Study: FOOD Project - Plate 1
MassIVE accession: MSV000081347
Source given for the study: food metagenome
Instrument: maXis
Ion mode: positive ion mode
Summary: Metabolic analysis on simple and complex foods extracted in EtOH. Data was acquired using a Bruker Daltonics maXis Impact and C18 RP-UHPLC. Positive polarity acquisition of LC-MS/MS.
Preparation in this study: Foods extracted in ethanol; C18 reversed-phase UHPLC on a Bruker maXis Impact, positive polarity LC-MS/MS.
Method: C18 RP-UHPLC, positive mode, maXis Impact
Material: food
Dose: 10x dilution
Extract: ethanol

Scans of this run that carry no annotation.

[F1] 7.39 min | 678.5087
| m/z | rel. int. |
|---|---|
| 262.254 | 6 |
| 280.258 | 15 |
| 281.272 | 7 |
| 298.277 | 17 |
| 299.278 | 5 |
| 534.498 | 5 |
| 552.499 | 100 |
| 553.500 | 36 |
| 554.505 | 9 |

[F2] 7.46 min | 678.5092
| m/z | rel. int. |
|---|---|
| 262.253 | 7 |
| 272.260 | 4 |
| 280.260 | 6 |
| 281.263 | 4 |
| 298.275 | 14 |
| 299.279 | 7 |
| 534.487 | 10 |
| 535.492 | 4 |
| 552.499 | 100 |
| 553.501 | 43 |
| 554.504 | 9 |

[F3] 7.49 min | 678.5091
| m/z | rel. int. |
|---|---|
| 262.255 | 7 |
| 280.263 | 19 |
| 298.274 | 21 |
| 299.276 | 5 |
| 534.492 | 6 |
| 552.497 | 100 |
| 553.505 | 33 |
| 554.503 | 7 |

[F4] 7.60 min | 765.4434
| m/z | rel. int. |
|---|---|
| 184.073 | 5 |
| 323.194 | 11 |
| 324.192 | 6 |
| 465.240 | 6 |
| 487.220 | 9 |
| 765.446 | 100 |

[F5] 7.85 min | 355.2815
| m/z | rel. int. |
|---|---|
| 317.174 | 5 |
| 335.188 | 11 |
| 355.281 | 100 |

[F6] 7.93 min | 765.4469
| m/z | rel. int. |
|---|---|
| 170.979 | 4 |
| 184.073 | 9 |
| 195.003 | 9 |
| 323.197 | 22 |
| 324.208 | 4 |
| 465.233 | 9 |
| 487.219 | 15 |
| 595.478 | 4 |
| 599.507 | 4 |
| 765.445 | 100 |

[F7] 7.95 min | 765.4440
| m/z | rel. int. |
|---|---|
| 184.075 | 7 |
| 195.001 | 6 |
| 323.194 | 13 |
| 465.236 | 13 |
| 487.214 | 10 |
| 763.482 | 4 |
| 765.446 | 100 |

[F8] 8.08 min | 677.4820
| m/z | rel. int. |
|---|---|
| 280.264 | 8 |
| 298.275 | 9 |
| 534.502 | 5 |
| 552.502 | 49 |
| 553.502 | 21 |
| 677.481 | 100 |

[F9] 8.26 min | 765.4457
| m/z | rel. int. |
|---|---|
| 148.996 | 2 |
| 170.979 | 5 |
| 171.982 | 1 |
| 184.073 | 5 |
| 195.003 | 2 |
| 323.195 | 18 |
| 324.202 | 3 |
| 325.210 | 1 |
| 431.195 | 3 |
| 465.237 | 13 |
| 466.233 | 2 |
| 487.220 | 14 |
| 488.223 | 4 |
| 595.474 | 2 |
| 597.477 | 1 |
| 762.453 | 1 |
| 763.482 | 1 |
| 765.445 | 100 |

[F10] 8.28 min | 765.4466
| m/z | rel. int. |
|---|---|
| 148.995 | 3 |
| 170.979 | 3 |
| 184.074 | 16 |
| 185.074 | 3 |
| 195.002 | 5 |
| 323.197 | 17 |
| 337.274 | 3 |
| 465.240 | 11 |
| 487.220 | 8 |
| 488.224 | 3 |
| 599.499 | 3 |
| 765.444 | 100 |

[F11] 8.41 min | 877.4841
| m/z | rel. int. |
|---|---|
| 283.019 | 8 |
| 286.945 | 4 |
| 286.991 | 78 |
| 287.990 | 5 |
| 305.001 | 11 |
| 573.482 | 5 |
| 765.447 | 10 |
| 766.442 | 4 |
| 875.464 | 3 |
| 877.481 | 100 |

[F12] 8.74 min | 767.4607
| m/z | rel. int. |
|---|---|
| 170.981 | 7 |
| 184.070 | 4 |
| 323.193 | 13 |
| 324.206 | 3 |
| 325.214 | 7 |
| 465.236 | 9 |
| 467.250 | 5 |
| 487.218 | 10 |
| 489.228 | 3 |
| 575.515 | 3 |
| 595.469 | 2 |
| 597.490 | 6 |
| 598.490 | 3 |
| 641.514 | 3 |
| 765.447 | 38 |
| 767.460 | 100 |

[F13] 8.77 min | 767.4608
| m/z | rel. int. |
|---|---|
| 170.979 | 8 |
| 184.072 | 2 |
| 195.003 | 3 |
| 323.197 | 11 |
| 324.203 | 3 |
| 325.210 | 7 |
| 326.213 | 3 |
| 465.235 | 11 |
| 466.249 | 3 |
| 467.254 | 3 |
| 468.258 | 2 |
| 487.218 | 12 |
| 488.219 | 3 |
| 489.237 | 6 |
| 595.471 | 2 |
| 597.484 | 6 |
| 598.505 | 3 |
| 765.445 | 36 |
| 767.462 | 100 |

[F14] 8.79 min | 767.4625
| m/z | rel. int. |
|---|---|
| 148.996 | 2 |
| 170.983 | 6 |
| 184.079 | 3 |
| 195.002 | 7 |
| 323.196 | 8 |
| 324.201 | 2 |
| 325.210 | 8 |
| 326.220 | 2 |
| 465.237 | 10 |
| 466.250 | 3 |
| 467.251 | 2 |
| 468.251 | 2 |
| 487.219 | 9 |
| 488.220 | 2 |
| 489.237 | 6 |
| 490.239 | 2 |
| 575.509 | 2 |
| 597.497 | 5 |
| 598.494 | 2 |
| 599.505 | 2 |
| 765.357 | 3 |
| 765.445 | 30 |
| 767.459 | 100 |

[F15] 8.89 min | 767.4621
| m/z | rel. int. |
|---|---|
| 124.939 | 1 |
| 170.979 | 7 |
| 195.001 | 3 |
| 323.195 | 8 |
| 324.200 | 2 |
| 325.212 | 6 |
| 326.220 | 1 |
| 465.237 | 6 |
| 466.240 | 2 |
| 467.254 | 3 |
| 468.260 | 2 |
| 487.218 | 11 |
| 488.221 | 3 |
| 489.234 | 6 |
| 595.475 | 1 |
| 597.489 | 6 |
| 598.485 | 1 |
| 765.444 | 16 |
| 767.460 | 100 |

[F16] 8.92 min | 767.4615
| m/z | rel. int. |
|---|---|
| 170.981 | 4 |
| 183.043 | 1 |
| 184.069 | 2 |
| 195.003 | 3 |
| 323.195 | 10 |
| 324.197 | 2 |
| 325.211 | 6 |
| 465.233 | 6 |
| 466.242 | 2 |
| 467.252 | 6 |
| 468.261 | 2 |
| 487.219 | 8 |
| 488.228 | 2 |
| 489.236 | 9 |
| 490.249 | 2 |
| 597.485 | 4 |
| 598.484 | 2 |
| 599.503 | 2 |
| 765.448 | 14 |
| 767.460 | 100 |

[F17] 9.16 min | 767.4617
| m/z | rel. int. |
|---|---|
| 170.979 | 5 |
| 171.982 | 1 |
| 184.074 | 1 |
| 195.004 | 1 |
| 211.013 | 1 |
| 323.195 | 8 |
| 324.200 | 2 |
| 325.210 | 6 |
| 326.209 | 1 |
| 335.255 | 1 |
| 387.289 | 1 |
| 433.202 | 1 |
| 465.239 | 6 |
| 466.242 | 2 |
| 467.252 | 4 |
| 468.252 | 1 |
| 487.219 | 8 |
| 488.225 | 2 |
| 489.236 | 6 |
| 490.237 | 1 |
| 595.468 | 1 |
| 597.487 | 2 |
| 598.494 | 1 |
| 643.530 | 1 |
| 765.315 | 1 |
| 765.448 | 8 |
| 767.460 | 100 |

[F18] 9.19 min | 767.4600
| m/z | rel. int. |
|---|---|
| 148.997 | 1 |
| 170.979 | 5 |
| 183.041 | 1 |
| 184.071 | 1 |
| 195.003 | 1 |
| 211.014 | 1 |
| 323.197 | 10 |
| 324.202 | 1 |
| 325.212 | 8 |
| 326.215 | 2 |
| 335.258 | 1 |
| 431.196 | 1 |
| 433.200 | 1 |
| 465.238 | 8 |
| 466.241 | 1 |
| 467.252 | 5 |
| 468.254 | 1 |
| 469.265 | 1 |
| 487.222 | 10 |
| 488.220 | 3 |
| 489.235 | 6 |
| 490.240 | 1 |
| 507.256 | 1 |
| 597.485 | 2 |
| 598.488 | 1 |
| 639.498 | 1 |
| 765.444 | 9 |
| 767.461 | 100 |

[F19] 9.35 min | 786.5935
| m/z | rel. int. |
|---|---|
| 183.042 | 2 |
| 184.073 | 100 |
| 185.075 | 8 |
| 335.263 | 2 |
| 597.487 | 32 |
| 598.494 | 15 |
| 599.497 | 5 |
| 783.429 | 2 |
| 783.570 | 3 |
| 784.580 | 2 |
| 786.601 | 6 |

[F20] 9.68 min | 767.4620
| m/z | rel. int. |
|---|---|
| 124.936 | 1 |
| 148.998 | 1 |
| 170.979 | 5 |
| 183.040 | 1 |
| 184.072 | 2 |
| 323.196 | 7 |
| 324.196 | 2 |
| 325.211 | 5 |
| 326.215 | 1 |
| 431.196 | 1 |
| 433.209 | 1 |
| 465.236 | 6 |
| 466.242 | 1 |
| 467.255 | 4 |
| 468.259 | 1 |
| 469.264 | 1 |
| 487.219 | 7 |
| 488.225 | 2 |
| 489.236 | 4 |
| 490.240 | 1 |
| 595.470 | 1 |
| 597.487 | 2 |
| 598.483 | 1 |
| 623.503 | 1 |
| 624.497 | 1 |
| 645.493 | 1 |
| 765.445 | 8 |
| 767.460 | 100 |

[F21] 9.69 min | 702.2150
| m/z | rel. int. |
|---|---|
| 73.048 | 6 |
| 149.044 | 8 |
| 167.053 | 12 |
| 223.064 | 50 |
| 224.062 | 8 |
| 225.046 | 15 |
| 281.052 | 13 |
| 285.008 | 29 |
| 286.011 | 8 |
| 297.082 | 12 |
| 299.063 | 37 |
| 300.067 | 13 |
| 301.066 | 6 |
| 341.021 | 7 |
| 355.070 | 100 |
| 356.071 | 32 |
| 357.069 | 19 |
| 359.029 | 51 |
| 360.028 | 12 |
| 371.101 | 31 |
| 372.104 | 10 |
| 373.097 | 7 |
| 429.086 | 15 |
| 430.089 | 12 |
| 431.084 | 6 |
| 445.122 | 10 |
| 559.474 | 18 |
| 560.474 | 5 |

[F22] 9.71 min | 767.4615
| m/z | rel. int. |
|---|---|
| 124.938 | 1 |
| 148.996 | 2 |
| 170.980 | 6 |
| 184.074 | 2 |
| 195.003 | 1 |
| 211.004 | 1 |
| 323.197 | 8 |
| 324.201 | 2 |
| 325.211 | 8 |
| 326.214 | 2 |
| 335.250 | 1 |
| 431.200 | 1 |
| 433.204 | 1 |
| 465.239 | 5 |
| 466.242 | 2 |
| 467.253 | 4 |
| 468.254 | 1 |
| 487.220 | 6 |
| 488.224 | 3 |
| 489.235 | 4 |
| 490.236 | 2 |
| 597.496 | 2 |
| 598.502 | 1 |
| 623.499 | 3 |
| 624.511 | 1 |
| 645.490 | 1 |
| 765.448 | 8 |
| 767.461 | 100 |

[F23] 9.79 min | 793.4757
| m/z | rel. int. |
|---|---|
| 170.981 | 4 |
| 317.246 | 2 |
| 323.196 | 4 |
| 351.224 | 8 |
| 352.229 | 2 |
| 465.230 | 5 |
| 487.217 | 8 |
| 488.219 | 2 |
| 493.264 | 3 |
| 515.249 | 2 |
| 623.501 | 3 |
| 656.539 | 2 |
| 729.445 | 2 |
| 790.474 | 2 |
| 793.475 | 100 |

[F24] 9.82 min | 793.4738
| m/z | rel. int. |
|---|---|
| 170.979 | 5 |
| 184.073 | 2 |
| 323.199 | 4 |
| 351.226 | 12 |
| 352.234 | 2 |
| 465.236 | 4 |
| 487.218 | 11 |
| 488.228 | 3 |
| 493.265 | 2 |
| 515.256 | 3 |
| 793.477 | 100 |

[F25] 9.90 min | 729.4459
| m/z | rel. int. |
|---|---|
| 135.119 | 3 |
| 148.998 | 6 |
| 170.981 | 8 |
| 287.194 | 5 |
| 323.199 | 3 |
| 451.221 | 4 |
| 465.242 | 9 |
| 487.221 | 4 |
| 488.224 | 3 |
| 585.498 | 8 |
| 586.494 | 3 |
| 600.499 | 4 |
| 607.477 | 4 |
| 685.439 | 3 |
| 729.446 | 100 |

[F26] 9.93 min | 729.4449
| m/z | rel. int. |
|---|---|
| 148.997 | 5 |
| 170.978 | 5 |
| 287.192 | 6 |
| 323.193 | 4 |
| 429.240 | 2 |
| 451.216 | 4 |
| 465.239 | 11 |
| 467.252 | 4 |
| 487.219 | 9 |
| 488.225 | 3 |
| 559.468 | 5 |
| 585.487 | 11 |
| 586.490 | 5 |
| 600.500 | 3 |
| 601.496 | 3 |
| 607.464 | 4 |
| 729.445 | 100 |

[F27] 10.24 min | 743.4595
| m/z | rel. int. |
|---|---|
| 95.087 | 4 |
| 123.116 | 4 |
| 148.997 | 82 |
| 167.008 | 8 |
| 170.981 | 5 |
| 183.041 | 7 |
| 263.236 | 9 |
| 301.212 | 10 |
| 323.194 | 5 |
| 337.276 | 4 |
| 465.237 | 16 |
| 466.240 | 7 |
| 467.251 | 8 |
| 487.218 | 8 |
| 488.222 | 4 |
| 573.486 | 12 |
| 574.491 | 6 |
| 595.475 | 4 |
| 597.487 | 34 |
| 598.494 | 10 |
| 599.504 | 48 |
| 600.507 | 17 |
| 617.455 | 12 |
| 619.467 | 32 |
| 620.472 | 11 |
| 621.483 | 26 |
| 622.487 | 7 |
| 743.461 | 100 |

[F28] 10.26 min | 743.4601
| m/z | rel. int. |
|---|---|
| 95.085 | 4 |
| 109.102 | 6 |
| 121.101 | 4 |
| 148.997 | 65 |
| 167.007 | 7 |
| 170.980 | 8 |
| 183.041 | 5 |
| 263.237 | 6 |
| 301.211 | 9 |
| 323.191 | 4 |
| 335.259 | 4 |
| 465.238 | 19 |
| 467.250 | 8 |
| 487.220 | 7 |
| 573.488 | 13 |
| 574.494 | 5 |
| 595.473 | 6 |
| 597.489 | 22 |
| 598.492 | 11 |
| 599.504 | 46 |
| 600.507 | 16 |
| 601.512 | 5 |
| 617.458 | 11 |
| 618.456 | 5 |
| 619.469 | 25 |
| 620.472 | 9 |
| 621.485 | 19 |
| 743.461 | 100 |

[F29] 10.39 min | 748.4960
| m/z | rel. int. |
|---|---|
| 95.088 | 3 |
| 135.121 | 3 |
| 148.997 | 100 |
| 150.000 | 3 |
| 167.007 | 11 |
| 465.236 | 6 |
| 466.243 | 3 |
| 467.255 | 12 |
| 468.257 | 3 |
| 573.498 | 2 |
| 574.486 | 7 |
| 597.483 | 8 |
| 598.483 | 3 |
| 599.503 | 19 |
| 600.508 | 9 |
| 619.470 | 19 |
| 620.466 | 9 |
| 621.483 | 48 |
| 622.488 | 14 |
| 623.502 | 10 |
| 624.503 | 4 |
| 639.497 | 5 |
| 744.462 | 4 |
| 745.475 | 36 |
| 746.477 | 16 |
| 748.496 | 28 |

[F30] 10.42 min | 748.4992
| m/z | rel. int. |
|---|---|
| 109.102 | 3 |
| 121.101 | 5 |
| 148.998 | 100 |
| 150.001 | 3 |
| 167.008 | 14 |
| 263.238 | 7 |
| 465.238 | 4 |
| 466.233 | 3 |
| 467.257 | 13 |
| 573.494 | 4 |
| 574.492 | 11 |
| 597.493 | 6 |
| 598.496 | 4 |
| 599.501 | 17 |
| 600.504 | 6 |
| 601.512 | 4 |
| 619.472 | 20 |
| 620.472 | 11 |
| 621.483 | 46 |
| 622.488 | 23 |
| 623.499 | 13 |
| 624.514 | 6 |
| 639.498 | 5 |
| 664.050 | 4 |
| 744.459 | 6 |
| 745.473 | 34 |
| 746.484 | 13 |
| 748.497 | 28 |

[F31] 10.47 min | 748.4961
| m/z | rel. int. |
|---|---|
| 109.103 | 3 |
| 148.998 | 100 |
| 167.007 | 6 |
| 183.040 | 5 |
| 465.245 | 7 |
| 467.250 | 18 |
| 468.258 | 6 |
| 574.492 | 9 |
| 597.486 | 7 |
| 598.497 | 5 |
| 599.504 | 19 |
| 600.502 | 12 |
| 619.470 | 23 |
| 620.473 | 11 |
| 621.489 | 52 |
| 622.488 | 26 |
| 623.499 | 9 |
| 745.475 | 36 |
| 746.478 | 9 |
| 748.498 | 22 |

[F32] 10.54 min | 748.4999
| m/z | rel. int. |
|---|---|
| 137.131 | 4 |
| 148.997 | 100 |
| 167.009 | 10 |
| 465.232 | 7 |
| 467.249 | 12 |
| 573.489 | 5 |
| 574.489 | 10 |
| 597.493 | 8 |
| 598.488 | 4 |
| 599.503 | 22 |
| 600.524 | 7 |
| 601.498 | 3 |
| 619.473 | 17 |
| 620.476 | 11 |
| 621.423 | 5 |
| 621.484 | 50 |
| 622.428 | 3 |
| 622.486 | 18 |
| 623.495 | 10 |
| 639.513 | 7 |
| 744.472 | 5 |
| 745.473 | 34 |
| 746.480 | 14 |
| 748.497 | 32 |

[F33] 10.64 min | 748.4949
| m/z | rel. int. |
|---|---|
| 148.997 | 100 |
| 167.009 | 11 |
| 465.232 | 8 |
| 467.253 | 6 |
| 485.266 | 4 |
| 574.495 | 7 |
| 597.481 | 6 |
| 599.503 | 18 |
| 600.516 | 8 |
| 601.508 | 4 |
| 619.464 | 15 |
| 620.474 | 8 |
| 621.485 | 51 |
| 622.488 | 26 |
| 623.492 | 7 |
| 624.501 | 5 |
| 639.502 | 4 |
| 744.466 | 7 |
| 745.472 | 42 |
| 746.476 | 10 |
| 748.495 | 26 |

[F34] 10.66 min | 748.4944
| m/z | rel. int. |
|---|---|
| 148.997 | 100 |
| 149.999 | 4 |
| 167.007 | 10 |
| 465.238 | 9 |
| 467.248 | 8 |
| 574.491 | 8 |
| 597.477 | 4 |
| 599.504 | 28 |
| 600.502 | 7 |
| 601.512 | 4 |
| 619.469 | 21 |
| 620.474 | 12 |
| 621.431 | 5 |
| 621.487 | 77 |
| 622.493 | 24 |
| 623.497 | 9 |
| 639.492 | 5 |
| 744.469 | 10 |
| 745.470 | 41 |
| 746.477 | 22 |
| 748.498 | 34 |

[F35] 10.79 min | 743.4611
| m/z | rel. int. |
|---|---|
| 95.087 | 2 |
| 109.100 | 1 |
| 121.103 | 1 |
| 148.999 | 16 |
| 167.010 | 2 |
| 170.977 | 3 |
| 211.014 | 1 |
| 261.220 | 2 |
| 301.211 | 8 |
| 323.198 | 6 |
| 324.204 | 2 |
| 443.251 | 2 |
| 465.237 | 12 |
| 466.235 | 3 |
| 467.252 | 2 |
| 487.219 | 10 |
| 488.223 | 3 |
| 597.488 | 2 |
| 599.503 | 12 |
| 600.509 | 3 |
| 617.452 | 3 |
| 619.475 | 2 |
| 621.485 | 8 |
| 622.493 | 2 |
| 743.460 | 100 |

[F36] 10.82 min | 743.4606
| m/z | rel. int. |
|---|---|
| 135.119 | 1 |
| 148.997 | 16 |
| 170.980 | 4 |
| 183.039 | 2 |
| 263.233 | 1 |
| 301.209 | 7 |
| 323.193 | 4 |
| 324.202 | 1 |
| 409.216 | 1 |
| 443.261 | 3 |
| 465.235 | 13 |
| 466.238 | 2 |
| 487.220 | 10 |
| 488.214 | 1 |
| 573.492 | 2 |
| 597.483 | 2 |
| 598.502 | 1 |
| 599.504 | 12 |
| 600.502 | 4 |
| 601.515 | 1 |
| 617.448 | 1 |
| 619.472 | 3 |
| 620.473 | 2 |
| 621.482 | 10 |
| 622.498 | 1 |
| 743.460 | 100 |

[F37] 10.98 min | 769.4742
| m/z | rel. int. |
|---|---|
| 148.996 | 4 |
| 170.978 | 8 |
| 323.198 | 5 |
| 325.211 | 4 |
| 327.230 | 5 |
| 465.231 | 6 |
| 466.237 | 4 |
| 467.252 | 5 |
| 469.260 | 3 |
| 487.179 | 4 |
| 487.216 | 6 |
| 488.228 | 4 |
| 489.242 | 3 |
| 490.236 | 5 |
| 491.253 | 5 |
| 766.439 | 5 |
| 767.461 | 18 |
| 769.476 | 100 |

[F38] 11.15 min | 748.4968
| m/z | rel. int. |
|---|---|
| 148.998 | 100 |
| 167.010 | 7 |
| 301.214 | 5 |
| 465.234 | 10 |
| 469.266 | 4 |
| 599.505 | 24 |
| 600.509 | 10 |
| 619.468 | 5 |
| 621.483 | 63 |
| 622.493 | 27 |
| 623.491 | 5 |
| 744.469 | 10 |
| 745.468 | 49 |
| 746.475 | 14 |
| 748.496 | 39 |

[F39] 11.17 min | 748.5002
| m/z | rel. int. |
|---|---|
| 79.054 | 4 |
| 148.997 | 100 |
| 167.005 | 7 |
| 170.977 | 5 |
| 465.235 | 5 |
| 466.235 | 5 |
| 467.245 | 9 |
| 488.236 | 4 |
| 599.502 | 25 |
| 600.508 | 9 |
| 601.522 | 3 |
| 619.475 | 5 |
| 621.483 | 61 |
| 622.422 | 3 |
| 622.489 | 21 |
| 623.490 | 7 |
| 709.379 | 3 |
| 744.461 | 9 |
| 745.405 | 4 |
| 745.471 | 40 |
| 746.473 | 14 |
| 748.494 | 31 |

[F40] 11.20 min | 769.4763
| m/z | rel. int. |
|---|---|
| 323.194 | 9 |
| 324.196 | 2 |
| 325.212 | 5 |
| 327.226 | 6 |
| 328.227 | 3 |
| 465.238 | 7 |
| 467.251 | 2 |
| 469.271 | 4 |
| 487.225 | 11 |
| 489.233 | 3 |
| 491.247 | 3 |
| 766.446 | 3 |
| 767.455 | 14 |
| 769.476 | 100 |

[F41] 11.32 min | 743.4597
| m/z | rel. int. |
|---|---|
| 148.998 | 12 |
| 167.005 | 2 |
| 170.977 | 4 |
| 263.228 | 1 |
| 301.213 | 8 |
| 302.216 | 3 |
| 323.197 | 5 |
| 443.254 | 3 |
| 444.255 | 2 |
| 465.236 | 11 |
| 466.243 | 2 |
| 467.247 | 1 |
| 487.221 | 7 |
| 488.221 | 1 |
| 597.487 | 1 |
| 598.484 | 2 |
| 599.504 | 11 |
| 600.503 | 2 |
| 617.466 | 1 |
| 619.456 | 2 |
| 621.483 | 9 |
| 622.486 | 3 |
| 639.503 | 1 |
| 743.460 | 100 |

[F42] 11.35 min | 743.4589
| m/z | rel. int. |
|---|---|
| 81.070 | 1 |
| 148.998 | 14 |
| 167.009 | 2 |
| 170.979 | 7 |
| 211.008 | 1 |
| 301.211 | 6 |
| 302.214 | 2 |
| 323.196 | 4 |
| 443.254 | 4 |
| 465.189 | 1 |
| 465.238 | 12 |
| 466.240 | 4 |
| 487.218 | 10 |
| 488.229 | 3 |
| 599.506 | 11 |
| 600.504 | 4 |
| 621.488 | 8 |
| 622.491 | 2 |
| 743.462 | 100 |

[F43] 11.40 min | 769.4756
| m/z | rel. int. |
|---|---|
| 170.978 | 7 |
| 323.195 | 5 |
| 325.202 | 2 |
| 327.227 | 4 |
| 465.237 | 12 |
| 487.219 | 7 |
| 488.220 | 3 |
| 489.241 | 3 |
| 490.237 | 3 |
| 491.256 | 5 |
| 767.466 | 9 |
| 769.476 | 100 |

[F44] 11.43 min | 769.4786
| m/z | rel. int. |
|---|---|
| 170.979 | 4 |
| 323.199 | 5 |
| 325.216 | 4 |
| 327.229 | 7 |
| 465.241 | 3 |
| 466.238 | 2 |
| 469.263 | 4 |
| 487.220 | 11 |
| 488.228 | 4 |
| 491.245 | 5 |
| 767.461 | 5 |
| 769.479 | 100 |

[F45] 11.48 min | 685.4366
| m/z | rel. int. |
|---|---|
| 609.398 | 3 |
| 685.437 | 100 |

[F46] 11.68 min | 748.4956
| m/z | rel. int. |
|---|---|
| 148.997 | 100 |
| 167.008 | 10 |
| 465.239 | 14 |
| 466.233 | 4 |
| 483.246 | 4 |
| 599.500 | 27 |
| 600.506 | 11 |
| 619.464 | 5 |
| 621.485 | 57 |
| 622.492 | 31 |
| 623.489 | 6 |
| 744.465 | 12 |
| 745.469 | 30 |
| 746.479 | 11 |
| 748.497 | 34 |

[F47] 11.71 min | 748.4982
| m/z | rel. int. |
|---|---|
| 121.102 | 3 |
| 148.998 | 100 |
| 167.006 | 7 |
| 465.232 | 12 |
| 466.246 | 4 |
| 599.503 | 22 |
| 600.510 | 9 |
| 621.487 | 68 |
| 622.487 | 26 |
| 623.508 | 4 |
| 639.488 | 4 |
| 744.467 | 9 |
| 745.463 | 30 |
| 746.471 | 12 |
| 748.497 | 26 |

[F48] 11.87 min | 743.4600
| m/z | rel. int. |
|---|---|
| 124.938 | 1 |
| 148.997 | 17 |
| 167.010 | 2 |
| 170.978 | 3 |
| 301.212 | 7 |
| 302.212 | 1 |
| 323.195 | 5 |
| 324.198 | 2 |
| 409.204 | 1 |
| 443.253 | 3 |
| 465.239 | 15 |
| 466.239 | 3 |
| 487.219 | 12 |
| 488.221 | 2 |
| 599.501 | 10 |
| 600.499 | 2 |
| 621.487 | 12 |
| 622.488 | 3 |
| 743.460 | 100 |

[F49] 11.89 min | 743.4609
| m/z | rel. int. |
|---|---|
| 148.998 | 12 |
| 167.006 | 2 |
| 170.979 | 5 |
| 301.210 | 9 |
| 323.189 | 4 |
| 443.257 | 2 |
| 444.251 | 2 |
| 465.238 | 14 |
| 466.241 | 4 |
| 467.250 | 2 |
| 487.219 | 8 |
| 488.232 | 3 |
| 599.508 | 11 |
| 600.510 | 3 |
| 619.468 | 2 |
| 621.484 | 14 |
| 622.488 | 3 |
| 743.461 | 100 |

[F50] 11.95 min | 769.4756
| m/z | rel. int. |
|---|---|
| 170.978 | 6 |
| 323.196 | 3 |
| 325.206 | 3 |
| 327.227 | 5 |
| 465.234 | 6 |
| 466.241 | 2 |
| 469.278 | 3 |
| 487.220 | 6 |
| 488.222 | 3 |
| 491.252 | 6 |
| 766.450 | 3 |
| 767.461 | 8 |
| 769.475 | 100 |

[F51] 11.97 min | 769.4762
| m/z | rel. int. |
|---|---|
| 170.977 | 4 |
| 323.199 | 6 |
| 327.226 | 5 |
| 465.236 | 8 |
| 469.272 | 3 |
| 487.218 | 9 |
| 488.229 | 3 |
| 491.248 | 5 |
| 766.456 | 2 |
| 767.458 | 6 |
| 769.474 | 100 |
